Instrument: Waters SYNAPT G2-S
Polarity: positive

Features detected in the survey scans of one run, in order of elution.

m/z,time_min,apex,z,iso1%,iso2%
338.968,5.20,2.0e2,-,-,-
428.039,5.21,3.8e2,-,-,-
104.992,5.21,1.4e2,-,-,-
170.129,5.22,3.3e2,-,-,-
137.062,5.22,1.9e2,-,-,-
128.954,5.23,2.1e2,-,-,-
418.575,5.24,1.5e2,-,-,-
102.969,5.24,2.1e2,-,-,-
508.007,5.24,1.5e2,-,-,-
136.062,5.24,2.6e2,-,-,-
101.010,5.24,1.7e2,-,-,-
239.151,5.25,2.8e2,-,-,-
172.944,5.25,2.2e2,-,-,-
139.123,5.26,2.3e2,-,-,-
149.023,5.26,2.1e2,-,-,-
428.040,5.27,3.3e2,-,-,-
136.062,5.27,2.5e2,-,-,-
125.025,5.27,2.4e2,-,-,-
225.161,5.27,1.8e2,-,-,-
171.149,5.27,3.0e2,-,-,-
240.988,5.28,3.1e2,-,-,-
187.127,5.28,1.5e2,-,-,-
157.044,5.28,1.5e2,-,-,-
261.132,5.28,4.8e2,-,-,-
170.129,5.28,3.3e2,-,-,-
89.059,5.28,1.8e2,-,-,-
341.096,5.29,1.9e2,-,-,-
150.113,5.30,3.3e2,-,-,-
199.180,5.31,2.2e2,-,-,-
240.983,5.31,1.9e2,-,-,-
183.113,5.32,3.0e2,-,-,-
172.943,5.32,2.3e2,-,-,-
142.035,5.32,2.0e2,-,-,-
219.055,5.32,1.7e2,-,-,-
769.123,5.32,1.5e2,-,-,-
157.974,5.35,1.5e2,-,-,-
418.578,5.35,4.2e2,2,25,-
139.123,5.36,2.5e2,-,-,-
183.116,5.36,2.7e2,-,-,-
768.128,5.37,2.7e2,-,-,-
102.969,5.37,2.0e2,-,-,-
384.564,5.38,2.9e2,-,-,-
149.026,5.38,2.2e2,-,-,-
384.567,5.39,2.1e2,-,-,-
217.104,5.39,1.7e2,-,-,-
261.131,5.39,5.4e2,-,-,-
126.022,5.40,1.8e2,-,-,-
150.113,5.40,3.0e2,-,-,-
419.075,5.40,1.8e2,-,-,-
157.043,5.40,1.6e2,-,-,-
128.954,5.41,2.2e2,-,-,-
836.149,5.41,3.2e2,-,-,-
99.979,5.41,2.7e2,-,-,-
836.143,5.42,2.9e2,-,-,-
419.082,5.42,2.2e2,-,-,-
139.124,5.42,2.1e2,-,-,-
136.062,5.42,3.3e2,-,-,-
149.023,5.42,1.8e2,-,-,-
124.026,5.42,5.5e2,-,-,-
338.968,5.42,1.9e2,-,-,-
437.548,5.43,3.0e2,-,-,-
198.162,5.43,2.9e2,-,-,-
429.042,5.43,1.7e2,-,-,-
158.013,5.43,1.7e2,-,-,-
240.983,5.43,1.5e2,-,-,-
111.092,5.43,2.8e2,-,-,-
837.149,5.44,1.5e2,-,-,-
769.125,5.44,2.4e2,-,-,-
197.129,5.44,2.1e2,-,-,-
219.056,5.44,1.7e2,-,-,-
508.009,5.45,1.7e2,-,-,-
384.566,5.45,2.7e2,-,-,-
193.132,5.45,1.6e2,-,-,-
768.122,5.45,5.5e2,-,-,-
154.123,5.45,2.2e2,-,-,-
171.149,5.45,1.6e2,-,-,-
410.027,5.46,3.0e2,-,-,-
187.128,5.46,1.7e2,-,-,-
157.974,5.47,1.7e2,-,-,-
101.008,5.47,1.7e2,-,-,-
82.998,5.47,4.6e2,-,-,-
240.987,5.47,2.1e2,-,-,-
469.610,5.47,3.1e2,-,-,-
139.123,5.47,1.8e2,-,-,-
172.944,5.48,2.5e2,-,-,-
154.125,5.48,1.6e2,-,-,-
149.024,5.49,2.8e2,-,-,-
177.128,5.49,1.8e2,-,-,-
170.129,5.50,2.2e2,-,-,-
125.026,5.51,2.3e2,-,-,-
171.148,5.51,3.0e2,-,-,-
268.143,5.51,1.6e2,-,-,-
171.150,5.51,2.7e2,-,-,-
384.567,5.51,2.6e2,-,-,-
334.222,5.51,2.2e2,-,-,-
157.044,5.51,1.5e2,-,-,-
240.989,5.53,2.2e2,-,-,-
429.038,5.53,1.6e2,-,-,-
128.954,5.53,3.2e2,-,-,-
225.160,5.53,1.9e2,-,-,-
